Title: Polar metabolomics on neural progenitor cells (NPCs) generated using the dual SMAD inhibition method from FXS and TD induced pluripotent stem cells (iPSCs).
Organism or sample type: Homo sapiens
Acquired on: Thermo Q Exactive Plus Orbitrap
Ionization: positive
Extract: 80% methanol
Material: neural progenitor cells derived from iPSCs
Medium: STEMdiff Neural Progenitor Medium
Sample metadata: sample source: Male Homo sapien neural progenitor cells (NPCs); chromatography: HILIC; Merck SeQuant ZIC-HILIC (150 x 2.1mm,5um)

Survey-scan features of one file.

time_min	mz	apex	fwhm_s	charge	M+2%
0.82	153.091	4.5e4	39	-	-
0.82	186.149	3.7e4	13	-	-
0.82	219.195	3.6e4	10	-	-
0.84	139.018	7.3e4	86	-	-
0.84	523.601	5.0e4	36	-	-
0.84	176.082	4.6e4	42	-	-
0.87	176.093	7.9e4	88	-	-
0.87	130.164	6.5e4	46	-	-
0.87	178.097	5.7e4	99	-	-
0.87	353.207	5.2e4	26	-	-
0.87	204.088	5.1e4	78	-	-
0.87	286.958	4.8e4	45	-	-
0.87	223.173	4.4e4	11	-	-
0.89	116.062	4.7e4	37	-	-
0.91	173.082	5.7e4	68	-	-
0.91	174.149	5.7e4	43	-	-
0.91	206.117	5.6e4	43	-	-
0.91	105.070	5.4e4	75	-	-
0.91	168.102	4.9e4	29	-	-
0.91	185.154	4.6e4	24	-	-
0.91	150.055	4.1e4	13	-	-
0.91	115.095	3.7e4	12	-	-
0.91	170.081	3.3e4	11	-	-
0.94	393.297	6.2e4	43	-	-
0.94	189.114	5.0e4	56	-	-
0.94	160.087	4.8e4	39	-	-
0.94	284.961	4.6e4	17	-	-
0.94	329.159	3.8e4	17	-	-
0.96	141.077	5.3e4	75	-	-
0.96	168.123	5.2e4	20	-	-
0.96	181.108	4.7e4	17	-	-
0.96	76.076	4.4e4	13	-	-
0.99	219.186	3.7e4	24	-	-
1.03	188.129	4.2e4	29	-	-
1.06	103.087	5.9e4	86	-	-
1.06	208.100	5.5e4	55	-	-
1.06	154.061	5.5e4	26	-	-
1.06	140.126	4.3e4	13	-	-
1.06	228.123	4.3e4	24	-	-
1.06	272.222	4.3e4	20	-	-
1.08	183.113	5.5e4	99	-	-
1.08	425.214	4.8e4	20	-	-
1.08	173.128	4.0e4	10	-	-
1.11	168.138	5.4e4	71	-	-
1.11	277.105	4.3e4	13	-	-
1.11	353.207	4.1e4	9	-	-
1.11	220.118	3.9e4	17	-	-
1.11	213.185	3.8e4	14	-	-
1.13	148.097	5.0e4	58	-	-
1.13	164.115	4.1e4	19	-	-
1.13	244.098	4.0e4	9	-	-
1.15	113.091	5.8e4	66	-	-
1.20	206.025	5.1e4	29	-	-
1.20	278.202	5.1e4	65	-	-
1.20	223.173	4.2e4	35	-	-
1.23	137.082	2.3e5	99	-	-
1.23	108.056	8.7e4	97	-	-
1.23	205.108	6.4e4	56	-	-
1.23	99.067	6.2e4	42	-	-
1.23	140.071	5.5e4	53	-	-
1.23	199.108	5.0e4	32	-	-
1.23	262.144	4.8e4	14	-	-
1.23	216.138	3.3e4	10	-	-
1.25	394.353	4.3e4	13	-	-
1.27	178.109	6.9e4	99	-	-
1.27	186.185	3.8e4	10	-	-
1.30	165.077	9.5e4	111	-	-
1.30	206.154	7.4e4	61	-	-
1.30	245.165	3.6e4	14	-	-
1.32	169.134	5.9e5	95	1	12
1.32	140.082	4.4e5	109	-	-
1.32	149.074	3.6e5	20	-	-
1.32	125.082	2.9e5	107	-	-
1.32	197.165	2.8e5	48	-	-
1.32	149.082	2.4e5	92	-	-
1.32	152.082	2.0e5	108	-	-
1.32	185.128	1.4e5	89	-	-
1.32	179.093	1.3e5	97	-	-
1.32	167.093	1.2e5	58	-	-
1.32	150.066	1.2e5	85	-	-
1.32	187.144	1.1e5	94	-	-
1.32	135.067	1.0e5	92	-	-
1.32	177.113	8.8e4	85	-	-
1.32	176.020	8.1e4	52	-	-
1.32	193.109	8.0e4	99	-	-
1.32	96.064	6.8e4	69	-	-
1.32	127.062	6.6e4	62	-	-
1.32	229.202	6.6e4	27	-	-
1.32	122.097	6.3e4	40	-	-
1.32	171.157	6.0e4	23	-	-
1.32	112.112	5.8e4	46	-	-
1.32	165.113	5.5e4	29	-	-
1.32	154.061	5.4e4	14	-	-
1.32	182.092	5.3e4	85	-	-
1.32	245.136	5.3e4	13	-	-
1.32	162.091	5.1e4	27	-	-
1.32	149.107	4.9e4	23	-	-
1.32	111.075	4.6e4	30	-	-
1.32	160.901	4.6e4	14	-	-
1.32	111.044	4.4e4	45	-	-
1.35	122.072	4.0e5	118	-	-
1.35	111.067	8.0e4	81	-	-
1.35	243.120	6.5e4	99	-	-
1.35	244.098	5.8e4	29	-	-
1.35	76.076	5.2e4	17	-	-
1.35	105.074	5.0e4	72	-	-
1.35	162.066	5.0e4	32	-	-
1.35	203.107	4.7e4	22	-	-
1.37	329.159	4.9e4	29	-	-
1.37	353.207	4.4e4	17	-	-
1.42	106.053	6.0e4	85	-	-
1.42	277.128	4.9e4	61	-	-
1.42	133.097	4.4e4	14	-	-
1.42	193.142	4.1e4	14	-	-
1.42	190.126	3.9e4	10	-	-
1.47	143.118	1.2e5	109	-	-
1.49	232.076	8.5e4	66	-	-
1.49	96.056	7.8e4	105	-	-
1.49	251.089	6.0e4	59	-	-
1.49	404.236	5.8e4	39	-	-
1.49	212.106	5.5e4	19	-	-
1.49	180.113	5.0e4	39	-	-
1.49	517.429	5.0e4	43	-	-
1.49	327.078	5.0e4	14	-	-
1.49	160.097	4.7e4	62	-	-
1.49	194.154	4.5e4	23	-	-
1.49	185.154	4.4e4	9	-	-
1.49	308.091	3.7e4	9	-	-
1.51	188.129	3.9e4	10	-	-
1.51	173.129	3.4e4	23	-	-
1.54	322.910	5.2e4	49	-	-
1.56	136.087	4.4e5	86	-	-
1.56	99.056	3.5e5	107	-	-
1.56	163.098	2.8e5	85	-	-
1.56	148.087	2.2e5	95	-	-
1.56	175.098	1.9e5	98	-	-
1.56	150.103	1.6e5	88	-	-
1.56	138.103	1.5e5	86	-	-
1.56	121.076	1.0e5	95	-	-
1.56	174.091	9.8e4	46	-	-
1.56	170.092	6.5e4	79	-	-
1.56	203.121	6.2e4	20	-	-
1.56	187.098	5.8e4	69	-	-
1.56	181.108	5.8e4	22	-	-
1.56	201.147	5.4e4	12	-	-
1.56	119.061	5.1e4	16	-	-
1.56	142.098	5.1e4	6	-	-
1.56	103.131	4.8e4	27	-	-
1.56	116.144	4.7e4	13	-	-
1.56	113.060	4.6e4	23	-	-
1.56	105.111	4.6e4	12	-	-
1.56	155.093	3.9e4	9	-	-
1.59	126.103	1.2e5	85	-	-
1.59	162.103	1.0e5	92	-	-
1.59	197.154	5.6e4	14	-	-
1.59	171.157	5.3e4	17	-	-
1.59	116.118	5.3e4	24	-	-
1.59	216.124	5.0e4	35	-	-
1.59	108.064	4.2e4	20	-	-
1.61	116.062	4.5e4	19	-	-
1.61	425.214	4.0e4	16	-	-
1.63	267.159	4.4e4	13	-	-
1.63	400.887	4.2e4	13	-	-
1.66	164.115	5.5e4	12	-	-
1.66	408.272	5.0e4	9	-	-
1.68	275.175	3.7e4	16	-	-
1.71	171.143	5.2e4	13	-	-
1.71	160.901	5.0e4	13	-	-
1.71	138.091	4.9e4	26	-	-
1.71	153.091	4.7e4	23	-	-
1.71	351.162	4.2e4	16	-	-
1.71	71.061	4.1e4	9	-	-
1.73	182.190	4.1e5	45	-	-
1.78	448.290	5.1e4	17	-	-
1.78	218.154	4.8e4	13	-	-
1.80	797.530	3.2e5	6	1	-
1.80	820.606	2.0e5	6	-	-
1.80	754.835	1.5e5	6	-	-
1.80	769.508	1.1e5	6	-	-
1.80	739.825	8.9e4	7	3	-
1.80	783.851	7.8e4	7	3	-
1.83	337.274	5.3e5	7	1	-
1.83	577.519	4.9e5	7	1	-
1.83	311.258	4.2e5	9	1	-
1.83	775.548	4.2e5	7	1	-
1.83	365.305	3.7e5	7	1	-
1.83	363.289	1.7e5	7	-	-
1.83	818.589	1.7e5	7	-	-
1.83	810.527	1.0e5	6	-	-
1.83	367.321	1.0e5	6	-	-
1.83	755.169	8.9e4	6	-	-
1.83	309.242	8.9e4	6	-	-
1.83	208.100	8.3e4	12	-	-
1.83	214.099	6.6e4	30	-	-
1.85	906.605	5.0e5	9	1	19
1.85	904.590	5.0e5	9	1	-
1.85	814.559	5.0e5	7	1	-
1.85	816.574	3.4e5	9	1	-
1.85	812.543	3.0e5	7	1	-
1.85	880.590	2.9e5	9	1	-
1.85	601.519	2.5e5	7	-	-
1.85	575.503	2.4e5	10	1	-
1.85	313.274	2.4e5	10	-	-
1.85	625.519	2.1e5	9	1	-
1.85	605.551	2.0e5	9	-	-
1.85	840.574	1.8e5	7	-	-
1.85	842.590	1.7e5	9	1	-
1.85	887.563	1.7e5	6	1	-
1.85	889.578	1.5e5	6	1	-
1.85	219.174	1.5e5	6	-	-
1.85	504.324	1.5e5	6	-	-
1.85	748.522	1.3e5	9	-	-
1.85	801.555	1.3e5	7	-	-
1.85	902.574	1.2e5	6	-	-
1.85	844.606	1.2e5	6	-	-
1.85	708.512	1.1e5	7	-	-
1.85	838.559	9.4e4	7	-	-
1.85	798.861	8.2e4	7	-	-
1.85	787.530	8.0e4	6	-	-
1.87	762.529	4.3e5	7	1	-
1.87	680.480	3.8e5	10	1	-
1.87	538.520	3.5e5	7	-	-
1.87	165.091	3.2e5	7	-	-
1.87	430.380	2.0e5	9	-	-
1.87	87.510	1.9e5	14	-	-
1.87	826.589	1.6e5	9	2	-
1.87	704.159	1.1e5	7	-	-
1.87	980.679	1.1e5	6	2	-
1.90	766.537	5.2e5	11	1	-
1.90	724.528	4.9e5	10	1	-
1.90	726.542	4.3e5	13	1	-
1.90	431.388	3.7e5	7	1	-
1.90	429.373	3.4e5	9	-	-
1.90	914.640	2.4e5	7	2	-
1.90	473.399	2.4e5	7	-	-
1.90	700.528	2.3e5	17	1	-
1.90	84.507	2.2e5	10	-	-
1.90	892.627	2.0e5	11	2	-
1.90	849.103	2.0e5	9	2	-
1.90	740.522	1.9e5	10	-	-
1.90	714.507	1.6e5	6	-	-
1.90	936.653	1.6e5	10	2	-
1.90	674.808	1.6e5	6	-	-
1.90	689.149	1.5e5	9	-	-
1.90	700.572	1.5e5	6	-	-
1.90	796.585	1.4e5	7	-	-
1.90	778.575	1.3e5	9	-	-
1.92	718.537	5.0e5	33	-	-
1.92	838.631	3.6e5	20	-	-
1.92	836.616	2.2e5	13	1	-
1.92	870.614	2.1e5	10	2	-
1.92	959.169	1.9e5	7	-	-
1.92	689.817	1.6e5	6	-	-
1.92	806.570	1.4e5	7	-	-
1.92	82.728	1.3e5	11	-	-
1.92	690.507	1.3e5	7	-	-
1.92	761.515	1.2e5	10	-	-
1.92	733.844	1.1e5	11	-	-
1.95	728.522	4.9e5	14	1	-
1.95	770.567	3.7e5	11	1	-
1.95	754.537	3.4e5	16	1	-
1.95	780.551	2.8e5	17	1	-
1.95	702.507	1.9e5	11	-	-
1.95	732.485	1.6e5	11	-	-
1.95	87.287	1.5e5	10	-	-
1.95	84.061	1.2e5	7	-	-
1.97	776.580	5.2e5	13	1	-
1.97	146.980	5.0e5	9	-	-
1.97	277.180	4.2e5	10	-	-
1.97	340.248	3.9e5	10	-	-
1.97	84.284	3.3e5	18	-	-
1.97	369.351	3.0e5	14	-	-
1.97	449.348	2.5e5	10	-	-
1.97	81.170	2.3e5	13	-	-
1.97	356.279	1.7e5	6	-	-
1.97	309.206	1.4e5	7	-	-
1.97	385.346	1.4e5	10	-	-
1.97	444.332	1.3e5	7	-	-
1.97	411.362	1.3e5	9	-	-
1.97	90.066	9.0e4	7	-	-
1.99	87.511	6.1e5	20	-	-
1.99	84.397	5.2e5	14	-	-
1.99	81.506	4.6e5	16	-	-
1.99	281.138	4.5e5	11	-	-
1.99	770.604	4.0e5	20	-	-
1.99	87.398	3.4e5	20	-	-
1.99	719.577	3.3e5	23	-	-
1.99	421.317	3.0e5	10	-	-
1.99	341.316	3.0e5	17	-	-
1.99	81.393	2.8e5	14	-	-
1.99	84.619	2.2e5	17	-	-
1.99	458.234	1.9e5	9	-	-
1.99	773.588	1.9e5	11	-	-
1.99	400.305	1.5e5	7	-	-
1.99	760.676	1.2e5	7	-	-
2.02	246.152	6.1e5	10	-	-
2.02	293.175	5.5e5	9	-	-
2.02	678.506	5.1e5	13	1	-
2.02	135.081	3.4e5	11	-	-
2.02	283.190	3.0e5	7	-	-
2.02	458.311	2.9e5	10	-	-
2.02	309.170	2.7e5	9	-	-
2.02	716.558	2.4e5	11	-	-
2.02	265.180	2.2e5	7	-	-
2.02	359.164	2.2e5	9	-	-
2.02	84.732	2.1e5	13	-	-
2.02	344.207	2.0e5	7	-	-
2.02	78.504	1.9e5	11	-	-
2.02	839.635	1.8e5	13	-	-
2.02	330.227	1.6e5	7	-	-
2.02	237.112	1.6e5	7	-	-
2.02	441.208	1.6e5	7	-	-
2.02	401.341	1.3e5	7	-	-
2.04	746.566	5.3e5	37	1	-
2.04	105.070	3.6e5	10	-	-
2.04	267.123	2.8e5	9	-	-
2.04	760.512	2.4e5	17	-	-
2.04	446.275	2.4e5	9	-	-
2.04	243.183	2.3e5	13	-	-
2.04	411.238	2.2e5	9	-	-
2.04	281.175	1.7e5	7	-	-
2.04	383.243	1.6e5	6	-	-
2.06	84.508	4.9e5	23	-	-
2.06	395.242	1.3e5	9	-	-
2.09	228.196	3.9e5	10	-	-
2.09	745.593	3.6e5	21	-	-
2.09	719.542	2.5e5	20	-	-
2.09	81.618	2.0e5	18	-	-
2.11	772.620	6.2e5	20	-	-
2.11	255.159	4.6e5	10	-	-
2.11	78.175	4.1e5	17	-	-
2.11	772.584	3.0e5	34	-	-
2.11	328.233	2.8e5	6	-	-
2.11	774.598	2.4e5	13	-	-
2.11	742.574	2.3e5	17	-	-
2.14	489.315	6.4e5	11	2	-
2.14	575.351	6.0e5	13	-	-
2.14	702.542	5.1e5	38	-	-
2.14	511.328	4.9e5	13	-	-
2.14	268.212	4.8e5	10	-	-
2.14	74.711	4.6e5	13	-	-
2.14	79.603	4.4e5	10	-	-
2.14	77.157	4.1e5	13	-	-
2.14	597.364	3.3e5	7	2	-
2.14	434.758	3.0e5	9	-	-
2.14	701.558	2.3e5	13	-	-
2.16	956.562	6.2e5	10	1	-
2.16	74.767	5.1e5	7	-	-
2.16	720.589	4.9e5	26	-	-
2.16	412.746	4.8e5	11	-	-
2.16	72.321	4.5e5	4	-	-
2.16	480.308	4.4e5	9	-	-
2.16	872.539	4.2e5	13	-	-
2.16	728.558	4.1e5	36	1	-
2.16	456.772	3.0e5	10	-	-
2.16	674.749	2.5e5	14	-	-
2.16	464.313	2.0e5	7	-	-
2.18	84.495	6.5e5	7	-	-
2.18	762.466	5.7e5	14	-	-
2.18	390.733	5.5e5	10	-	-
2.18	707.921	4.9e5	14	2	-
2.18	741.466	4.1e5	10	-	-
2.18	558.349	4.1e5	14	-	-
2.18	653.414	3.6e5	6	-	-
2.18	357.235	3.6e5	9	-	-
2.18	524.371	3.2e5	10	-	-
2.18	936.566	3.1e5	13	-	-
2.18	729.592	2.7e5	7	3	-
2.18	89.443	2.7e5	9	-	-
2.21	82.105	6.6e5	13	-	-
2.21	608.386	6.1e5	10	-	-
2.21	477.959	6.0e5	11	3	-
2.21	84.551	5.5e5	13	-	-
2.21	86.941	4.9e5	13	-	-
2.21	454.283	4.7e5	13	3	-
2.21	697.441	3.9e5	9	-	-
2.21	460.293	3.8e5	13	-	-
2.21	504.320	3.8e5	10	-	-
2.21	86.997	3.7e5	13	-	-
2.21	74.823	3.4e5	11	-	-
2.21	79.715	3.1e5	13	-	-
2.21	89.387	3.1e5	9	-	-
2.21	330.336	2.8e5	13	-	-
2.21	82.161	2.8e5	11	-	-
2.21	773.624	2.4e5	33	-	-
2.21	511.829	2.2e5	11	-	-
2.21	84.607	2.2e5	6	-	-
2.23	659.739	6.0e5	13	3	-
2.23	566.011	5.1e5	14	3	-
2.23	541.834	4.6e5	13	-	-
2.23	581.022	4.6e5	9	-	-
2.23	179.107	4.4e5	10	-	-
2.23	368.720	4.4e5	14	-	-
2.23	463.283	3.6e5	6	3	-
2.23	77.269	3.6e5	11	-	-
2.23	72.377	3.6e5	11	-	-
2.23	72.265	3.5e5	14	-	-
2.23	730.436	3.5e5	10	-	-
2.23	721.593	2.1e5	17	-	-
2.25	768.805	5.9e5	14	-	-
